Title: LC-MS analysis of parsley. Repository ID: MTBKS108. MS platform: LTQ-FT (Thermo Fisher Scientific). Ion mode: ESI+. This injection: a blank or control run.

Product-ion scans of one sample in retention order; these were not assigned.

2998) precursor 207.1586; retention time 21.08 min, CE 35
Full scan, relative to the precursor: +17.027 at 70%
# Minor (below 10%)
190.988 / 160.856 / 165.946 / 119.096 / 107.014
# Moderate (10-30%)
88.965 / 189.161
# Major (above 30% of base peak)
151.007 / 132.959 / 145.026

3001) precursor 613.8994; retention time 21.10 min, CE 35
# Moderate (10-30%)
595.552 / 598.238
# Major (above 30% of base peak)
568.100 / 597.274 / 358.312 / 497.125

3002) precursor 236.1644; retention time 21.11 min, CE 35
# Minor (below 10%)
150.990 / 221.126 / 180.055
# Major (above 30% of base peak)
166.055

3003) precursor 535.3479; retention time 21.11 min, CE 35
# Minor (below 10%)
265.191 / 249.006
# Moderate (10-30%)
267.114
# Major (above 30% of base peak)
519.247 / 281.146

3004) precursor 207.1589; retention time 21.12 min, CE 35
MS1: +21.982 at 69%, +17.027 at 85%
# Minor (below 10%)
190.938 / 101.012 / 165.988 / 147.013
# Moderate (10-30%)
145.050 / 88.902 / 189.054
# Major (above 30% of base peak)
151.068 / 132.976

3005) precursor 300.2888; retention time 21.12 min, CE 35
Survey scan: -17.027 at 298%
# Minor (below 10%)
258.797 / 240.998 / 240.163 / 162.045 / 231.931 / 173.829
# Moderate (10-30%)
284.023 / 254.905
# Major (above 30% of base peak)
283.029 / 281.919

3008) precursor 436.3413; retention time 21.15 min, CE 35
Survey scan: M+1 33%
# Minor (below 10%)
148.903
# Major (above 30% of base peak)
390.887

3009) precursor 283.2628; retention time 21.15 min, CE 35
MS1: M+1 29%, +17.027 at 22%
# Minor (below 10%)
177.210 / 163.176 / 191.211 / 96.942
# Moderate (10-30%)
135.039 / 267.171 / 109.017 / 95.034 / 213.125 / 241.139 / 149.020 / 121.012
# Major (above 30% of base peak)
265.185 / 247.294

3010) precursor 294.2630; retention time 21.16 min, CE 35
# Minor (below 10%)
275.801 / 252.957
# Major (above 30% of base peak)
249.194

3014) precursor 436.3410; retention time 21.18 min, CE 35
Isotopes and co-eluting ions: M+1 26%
# Minor (below 10%)
418.082
# Major (above 30% of base peak)
391.041

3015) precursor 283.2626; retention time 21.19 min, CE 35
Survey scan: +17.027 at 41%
# Minor (below 10%)
163.109 / 121.095 / 122.980 / 213.013 / 107.044 / 136.968
# Moderate (10-30%)
135.137 / 109.113 / 267.102 / 241.201 / 94.972 / 149.052
# Major (above 30% of base peak)
265.273 / 247.298

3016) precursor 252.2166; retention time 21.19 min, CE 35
# Minor (below 10%)
171.860 / 117.895 / 220.130 / 151.070 / 236.000 / 195.905
# Moderate (10-30%)
235.061
# Major (above 30% of base peak)
207.054 / 233.907 / 210.945

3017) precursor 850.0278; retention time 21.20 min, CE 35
# Major (above 30% of base peak)
803.321 / 806.855 / 832.024

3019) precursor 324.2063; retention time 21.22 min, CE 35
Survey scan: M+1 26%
# Minor (below 10%)
279.109 / 212.048
# Major (above 30% of base peak)
268.165

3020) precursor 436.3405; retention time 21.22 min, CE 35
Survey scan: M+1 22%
# Minor (below 10%)
148.926 / 259.728
# Major (above 30% of base peak)
390.934

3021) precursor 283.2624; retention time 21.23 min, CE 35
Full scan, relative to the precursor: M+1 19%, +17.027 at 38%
# Minor (below 10%)
121.042 / 177.215 / 163.065 / 241.055 / 165.096 / 123.006 / 191.060
# Moderate (10-30%)
135.111 / 109.026 / 94.960 / 267.138 / 149.119
# Major (above 30% of base peak)
265.212 / 247.305

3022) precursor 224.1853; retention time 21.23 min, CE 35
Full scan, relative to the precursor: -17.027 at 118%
# Minor (below 10%)
178.021 / 200.832 / 205.823 / 209.974 / 204.047 / 173.968 / 153.953 / 165.007
# Major (above 30% of base peak)
207.045 / 182.959 / 208.019

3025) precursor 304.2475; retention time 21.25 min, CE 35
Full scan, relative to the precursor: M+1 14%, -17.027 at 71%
# Minor (below 10%)
240.977 / 280.930 / 258.974 / 287.976 / 258.121 / 280.314
# Moderate (10-30%)
262.865 / 199.057
# Major (above 30% of base peak)
286.852 / 286.226

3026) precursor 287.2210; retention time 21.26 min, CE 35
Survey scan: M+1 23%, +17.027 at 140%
# Moderate (10-30%)
240.969 / 202.994 / 244.855 / 246.073 / 177.162 / 223.005 / 213.220 / 201.187
# Major (above 30% of base peak)
270.785 / 269.271 / 224.972 / 174.951 / 199.092 / 187.054

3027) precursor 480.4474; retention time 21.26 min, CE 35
# Moderate (10-30%)
437.783 / 416.946 / 433.846
# Major (above 30% of base peak)
462.990 / 461.988 / 434.981 / 438.661 / 421.875 / 480.450 / 368.154 / 375.322 / 376.704 / 207.176 / 458.110

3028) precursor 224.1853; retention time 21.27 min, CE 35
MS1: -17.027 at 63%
# Minor (below 10%)
205.940 / 200.858 / 165.037 / 178.037 / 210.203
# Major (above 30% of base peak)
207.073 / 182.891 / 208.033

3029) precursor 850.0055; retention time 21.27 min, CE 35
# Moderate (10-30%)
773.255 / 791.820
# Major (above 30% of base peak)
803.773

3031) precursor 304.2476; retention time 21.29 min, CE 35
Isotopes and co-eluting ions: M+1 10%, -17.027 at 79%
# Minor (below 10%)
258.083 / 226.985 / 244.946 / 260.184
# Moderate (10-30%)
286.167 / 262.795 / 199.075
# Major (above 30% of base peak)
286.889

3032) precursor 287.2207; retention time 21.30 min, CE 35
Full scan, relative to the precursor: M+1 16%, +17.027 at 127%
# Moderate (10-30%)
269.909 / 241.972 / 163.060 / 185.166 / 201.101
# Major (above 30% of base peak)
269.180 / 199.036 / 174.972 / 225.001 / 244.815 / 271.042 / 222.976 / 186.983 / 188.985

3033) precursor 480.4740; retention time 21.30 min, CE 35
# Moderate (10-30%)
436.062 / 449.264 / 440.222 / 334.138 / 148.917 / 280.876
# Major (above 30% of base peak)
463.086 / 444.166 / 462.118 / 451.025 / 299.731 / 409.028 / 438.201

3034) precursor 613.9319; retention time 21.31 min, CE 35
# Moderate (10-30%)
499.257 / 357.928 / 305.148
# Major (above 30% of base peak)
567.965 / 595.821 / 551.248

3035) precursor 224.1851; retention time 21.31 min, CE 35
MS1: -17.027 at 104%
# Minor (below 10%)
177.950 / 205.985 / 200.879 / 204.122 / 210.035
# Major (above 30% of base peak)
207.054 / 182.948 / 208.125

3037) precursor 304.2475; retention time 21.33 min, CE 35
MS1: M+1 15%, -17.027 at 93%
# Minor (below 10%)
218.901 / 283.349 / 280.730 / 263.880 / 259.007 / 257.964 / 110.967 / 287.936
# Moderate (10-30%)
199.138
# Major (above 30% of base peak)
286.922 / 262.842 / 286.214

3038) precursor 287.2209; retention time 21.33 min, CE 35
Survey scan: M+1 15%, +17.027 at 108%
# Moderate (10-30%)
272.091 / 227.106 / 270.121 / 124.871 / 199.189 / 259.149 / 215.122 / 123.070 / 176.961
# Major (above 30% of base peak)
269.201 / 224.905 / 271.005 / 245.904 / 223.083

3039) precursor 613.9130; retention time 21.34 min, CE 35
# Major (above 30% of base peak)
526.141 / 595.124 / 539.909 / 567.784 / 596.392 / 597.392

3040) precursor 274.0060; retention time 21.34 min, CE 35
# Moderate (10-30%)
121.160 / 230.971 / 93.019 / 214.971 / 230.256 / 201.146 / 174.056
# Major (above 30% of base peak)
217.194 / 149.032 / 232.910 / 203.200 / 123.075 / 109.064 / 189.047

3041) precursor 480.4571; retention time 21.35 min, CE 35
# Major (above 30% of base peak)
461.934 / 463.052 / 261.203 / 434.123 / 418.284 / 434.751

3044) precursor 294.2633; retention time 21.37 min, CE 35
# Minor (below 10%)
252.873 / 276.052 / 172.913
# Major (above 30% of base peak)
249.095

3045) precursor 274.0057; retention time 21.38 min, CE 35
# Moderate (10-30%)
218.254 / 151.052
# Major (above 30% of base peak)
232.872 / 256.051 / 201.002 / 144.987 / 175.053 / 203.217 / 231.258 / 210.887 / 192.212 / 149.185 / 250.990 / 135.008

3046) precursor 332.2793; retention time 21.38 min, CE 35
# Minor (below 10%)
308.857 / 267.953
# Moderate (10-30%)
255.945 / 285.810 / 291.751 / 254.960 / 288.958 / 316.169 / 303.678 / 260.025 / 223.003
# Major (above 30% of base peak)
313.881 / 290.718 / 314.869

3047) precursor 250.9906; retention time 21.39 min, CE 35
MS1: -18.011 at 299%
# Minor (below 10%)
235.972 / 204.967 / 209.943 / 175.034 / 208.855 / 116.883 / 219.036 / 195.171 / 193.139
# Major (above 30% of base peak)
232.962

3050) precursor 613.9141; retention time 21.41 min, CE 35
# Moderate (10-30%)
554.914
# Major (above 30% of base peak)
597.415 / 571.017

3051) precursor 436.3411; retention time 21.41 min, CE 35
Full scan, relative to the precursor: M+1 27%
# Minor (below 10%)
419.041 / 348.289 / 393.126 / 231.210 / 409.985 / 343.830
# Major (above 30% of base peak)
392.175 / 391.267

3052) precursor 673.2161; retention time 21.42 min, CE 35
# Major (above 30% of base peak)
654.936 / 636.581 / 630.430 / 640.305

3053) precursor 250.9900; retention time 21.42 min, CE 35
# Minor (below 10%)
209.940 / 204.914 / 117.051 / 235.012 / 236.055 / 209.065 / 223.004 / 175.121 / 219.228 / 207.089 / 135.104
# Major (above 30% of base peak)
233.014

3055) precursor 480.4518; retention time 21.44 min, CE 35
# Moderate (10-30%)
443.917 / 295.007 / 436.973 / 381.754 / 422.396
# Major (above 30% of base peak)
266.177 / 445.393 / 462.836 / 439.940 / 290.942

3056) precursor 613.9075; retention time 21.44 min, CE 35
# Major (above 30% of base peak)
567.302 / 558.898 / 595.042

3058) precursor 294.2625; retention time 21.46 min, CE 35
# Minor (below 10%)
277.252 / 252.743
# Moderate (10-30%)
276.009
# Major (above 30% of base peak)
248.983

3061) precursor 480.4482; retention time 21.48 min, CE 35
# Moderate (10-30%)
462.813 / 439.778
# Major (above 30% of base peak)
436.954 / 441.894 / 462.045 / 434.958 / 368.030

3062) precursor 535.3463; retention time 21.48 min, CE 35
# Minor (below 10%)
265.058
# Moderate (10-30%)
267.069
# Major (above 30% of base peak)
519.375 / 281.093

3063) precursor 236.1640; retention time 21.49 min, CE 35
# Minor (below 10%)
151.043 / 221.097
# Major (above 30% of base peak)
165.960

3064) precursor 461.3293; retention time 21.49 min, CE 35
# Minor (below 10%)
443.092 / 210.971 / 177.071 / 417.900 / 443.836
# Moderate (10-30%)
208.999 / 190.975 / 224.953
# Major (above 30% of base peak)
192.981 / 207.005

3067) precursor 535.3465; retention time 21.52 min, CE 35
# Moderate (10-30%)
281.023 / 267.031
# Major (above 30% of base peak)
519.265

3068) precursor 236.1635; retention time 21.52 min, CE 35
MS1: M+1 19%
# Minor (below 10%)
151.023 / 221.029
# Major (above 30% of base peak)
166.016

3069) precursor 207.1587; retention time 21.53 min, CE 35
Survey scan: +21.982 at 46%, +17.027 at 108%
# Minor (below 10%)
190.965 / 106.994 / 166.030 / 119.033 / 179.138
# Moderate (10-30%)
88.928 / 189.105
# Major (above 30% of base peak)
151.017 / 133.082 / 145.040

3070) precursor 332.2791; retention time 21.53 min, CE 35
# Minor (below 10%)
296.890 / 296.047 / 283.019 / 171.085 / 306.987 / 256.072 / 325.178 / 255.286 / 193.145
# Moderate (10-30%)
287.134 / 290.897 / 315.029 / 286.302
# Major (above 30% of base peak)
313.967

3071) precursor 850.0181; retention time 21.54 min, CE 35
# Major (above 30% of base peak)
829.827 / 824.623 / 832.459

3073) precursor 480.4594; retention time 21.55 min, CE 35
# Moderate (10-30%)
408.319 / 447.446
# Major (above 30% of base peak)
421.074 / 462.887 / 387.914 / 464.969 / 435.881 / 457.060 / 461.779 / 444.959 / 439.999 / 455.129 / 465.980

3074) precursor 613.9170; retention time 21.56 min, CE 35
# Moderate (10-30%)
601.083 / 533.604 / 550.808
# Major (above 30% of base peak)
578.282 / 597.152

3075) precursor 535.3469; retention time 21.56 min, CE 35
# Minor (below 10%)
298.861
# Moderate (10-30%)
266.986
# Major (above 30% of base peak)
519.232 / 281.081

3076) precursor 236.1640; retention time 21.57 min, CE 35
# Minor (below 10%)
151.035 / 221.082
# Major (above 30% of base peak)
165.990

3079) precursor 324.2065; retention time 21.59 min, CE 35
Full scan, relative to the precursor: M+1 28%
# Minor (below 10%)
279.124 / 212.106
# Major (above 30% of base peak)
268.163

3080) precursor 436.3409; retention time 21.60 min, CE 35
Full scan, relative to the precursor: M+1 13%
# Minor (below 10%)
395.071
# Major (above 30% of base peak)
390.912

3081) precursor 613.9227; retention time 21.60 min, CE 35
# Major (above 30% of base peak)
577.816 / 567.996 / 597.123 / 549.785

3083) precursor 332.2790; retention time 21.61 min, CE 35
# Minor (below 10%)
290.801 / 317.116 / 140.859 / 268.932 / 315.729 / 301.200
# Moderate (10-30%)
255.010 / 239.066 / 255.797 / 307.247 / 276.082
# Major (above 30% of base peak)
313.807 / 314.798 / 286.041

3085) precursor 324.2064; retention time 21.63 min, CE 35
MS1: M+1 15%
# Minor (below 10%)
278.949 / 212.132
# Major (above 30% of base peak)
268.183

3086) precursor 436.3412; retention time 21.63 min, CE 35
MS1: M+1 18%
# Minor (below 10%)
417.917
# Major (above 30% of base peak)
390.954

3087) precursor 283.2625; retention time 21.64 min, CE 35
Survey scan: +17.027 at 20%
# Minor (below 10%)
121.021 / 191.246 / 268.006 / 241.173 / 164.988 / 199.097
# Moderate (10-30%)
94.941 / 135.060 / 149.024 / 109.055 / 267.015 / 163.035
# Major (above 30% of base peak)
265.269 / 247.228

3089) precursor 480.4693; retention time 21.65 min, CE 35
# Moderate (10-30%)
438.711 / 406.778 / 453.070 / 463.028 / 387.259
# Major (above 30% of base peak)
461.921 / 435.046

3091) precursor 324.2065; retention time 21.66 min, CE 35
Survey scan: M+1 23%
# Minor (below 10%)
278.995 / 212.156
# Major (above 30% of base peak)
268.163

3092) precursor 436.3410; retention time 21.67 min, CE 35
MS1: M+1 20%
# Minor (below 10%)
390.329 / 148.846 / 278.926 / 299.156
# Major (above 30% of base peak)
391.020

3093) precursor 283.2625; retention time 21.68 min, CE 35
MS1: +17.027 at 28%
# Minor (below 10%)
120.980 / 241.213 / 123.086 / 97.028 / 165.111 / 177.182
# Moderate (10-30%)
135.063 / 149.059 / 163.113 / 109.061 / 95.012 / 267.051
# Major (above 30% of base peak)
265.284 / 247.266

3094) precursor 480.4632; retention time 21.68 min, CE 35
# Moderate (10-30%)
198.089 / 398.097 / 438.849 / 438.190
# Major (above 30% of base peak)
461.989 / 389.721 / 373.149 / 463.489 / 462.859 / 456.907 / 394.883 / 434.052 / 435.110

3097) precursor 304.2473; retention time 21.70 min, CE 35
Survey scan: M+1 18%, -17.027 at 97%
# Minor (below 10%)
257.894 / 263.868 / 260.819 / 276.129
# Moderate (10-30%)
262.974 / 199.126
# Major (above 30% of base peak)
286.970 / 286.189

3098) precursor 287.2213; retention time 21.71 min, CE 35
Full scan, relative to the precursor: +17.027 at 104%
# Moderate (10-30%)
241.238 / 186.936 / 222.983 / 177.118 / 259.278 / 245.948 / 225.176 / 173.096 / 242.181 / 263.839 / 270.189
# Major (above 30% of base peak)
269.256 / 174.856 / 271.028

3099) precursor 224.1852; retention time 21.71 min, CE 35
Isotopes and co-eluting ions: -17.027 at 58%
# Minor (below 10%)
178.008 / 206.065 / 200.827 / 165.000 / 209.981 / 203.912 / 154.129
# Major (above 30% of base peak)
207.104 / 182.833 / 208.073

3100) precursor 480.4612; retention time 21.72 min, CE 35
# Major (above 30% of base peak)
453.138 / 462.862 / 450.919 / 442.706 / 434.403 / 390.120 / 416.939 / 386.959 / 461.896

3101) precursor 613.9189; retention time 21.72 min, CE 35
# Moderate (10-30%)
534.369 / 567.879
# Major (above 30% of base peak)
283.140 / 595.688 / 596.905 / 409.105 / 303.215 / 524.298

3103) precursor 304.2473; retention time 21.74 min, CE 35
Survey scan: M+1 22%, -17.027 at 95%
# Minor (below 10%)
280.705 / 199.049 / 257.949
# Moderate (10-30%)
262.902
# Major (above 30% of base peak)
286.714

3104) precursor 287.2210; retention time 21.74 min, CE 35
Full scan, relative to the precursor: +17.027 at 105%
# Moderate (10-30%)
258.897 / 198.838 / 245.101 / 269.932 / 98.914 / 246.086 / 227.948
# Major (above 30% of base peak)
269.203 / 270.945 / 174.988 / 224.993 / 223.092 / 124.958 / 231.094

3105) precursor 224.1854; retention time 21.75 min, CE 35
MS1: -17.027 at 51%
# Minor (below 10%)
177.867 / 164.835 / 209.992 / 203.993
# Major (above 30% of base peak)
207.040 / 182.945 / 208.028

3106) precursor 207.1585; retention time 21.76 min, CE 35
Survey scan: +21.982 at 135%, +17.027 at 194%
# Minor (below 10%)
122.939 / 100.913 / 191.106 / 94.937
# Moderate (10-30%)
89.003 / 189.037
# Major (above 30% of base peak)
151.054 / 133.068 / 145.075

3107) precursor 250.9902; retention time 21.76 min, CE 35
# Minor (below 10%)
174.940 / 116.983 / 204.990 / 210.049 / 235.004 / 191.065 / 235.979 / 209.218 / 223.121 / 181.077
# Major (above 30% of base peak)
232.957

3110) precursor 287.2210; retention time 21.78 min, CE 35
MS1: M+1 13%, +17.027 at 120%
# Moderate (10-30%)
175.021 / 198.985 / 270.106 / 229.134 / 203.086 / 241.229 / 272.945 / 185.109
# Major (above 30% of base peak)
269.154 / 187.116 / 223.008 / 270.900 / 224.916 / 201.139

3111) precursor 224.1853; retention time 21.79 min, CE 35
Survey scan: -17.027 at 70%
# Minor (below 10%)
200.791 / 164.910 / 177.845 / 210.059
# Major (above 30% of base peak)
206.996 / 182.852 / 207.982

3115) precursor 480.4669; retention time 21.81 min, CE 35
# Moderate (10-30%)
383.816 / 198.770
# Major (above 30% of base peak)
461.832 / 462.713 / 438.656

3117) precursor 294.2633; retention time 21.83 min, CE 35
# Minor (below 10%)
172.947 / 248.156 / 252.904 / 276.109
# Major (above 30% of base peak)
249.101

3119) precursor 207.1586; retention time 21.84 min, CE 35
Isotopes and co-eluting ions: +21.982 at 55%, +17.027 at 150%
# Minor (below 10%)
189.144 / 190.914 / 161.033 / 118.898 / 123.050 / 106.970
# Moderate (10-30%)
145.030 / 89.030
# Major (above 30% of base peak)
151.072 / 132.995

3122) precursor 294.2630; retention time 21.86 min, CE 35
# Minor (below 10%)
252.932 / 276.021
# Major (above 30% of base peak)
249.013

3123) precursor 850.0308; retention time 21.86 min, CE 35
# Major (above 30% of base peak)
831.439 / 803.703

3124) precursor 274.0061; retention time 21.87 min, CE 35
# Moderate (10-30%)
109.107 / 176.230 / 95.010 / 165.090 / 123.088 / 229.175
# Major (above 30% of base peak)
256.168 / 232.846 / 163.192 / 257.055 / 148.981 / 189.143 / 173.174 / 135.129

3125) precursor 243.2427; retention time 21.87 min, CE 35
# Minor (below 10%)
135.037 / 171.001 / 169.066 / 172.982 / 187.083 / 207.205 / 159.061 / 141.935
# Moderate (10-30%)
200.942 / 201.971
# Major (above 30% of base peak)
198.136 / 225.144

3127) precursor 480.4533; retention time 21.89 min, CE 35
# Moderate (10-30%)
384.070 / 432.071 / 434.309 / 414.951 / 372.878 / 460.061
# Major (above 30% of base peak)
462.114 / 463.067

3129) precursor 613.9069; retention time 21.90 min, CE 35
# Moderate (10-30%)
577.817
# Major (above 30% of base peak)
596.080 / 482.827

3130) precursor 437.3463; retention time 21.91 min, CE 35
# Minor (below 10%)
418.856 / 394.694 / 421.305 / 351.966 / 148.888 / 347.346
# Moderate (10-30%)
390.885
# Major (above 30% of base peak)
391.886

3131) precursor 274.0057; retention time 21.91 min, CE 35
# Moderate (10-30%)
175.064 / 254.318 / 171.155 / 258.891 / 200.920 / 214.830 / 177.033 / 245.142
# Major (above 30% of base peak)
163.166 / 232.823 / 257.040 / 203.096 / 146.871 / 158.997
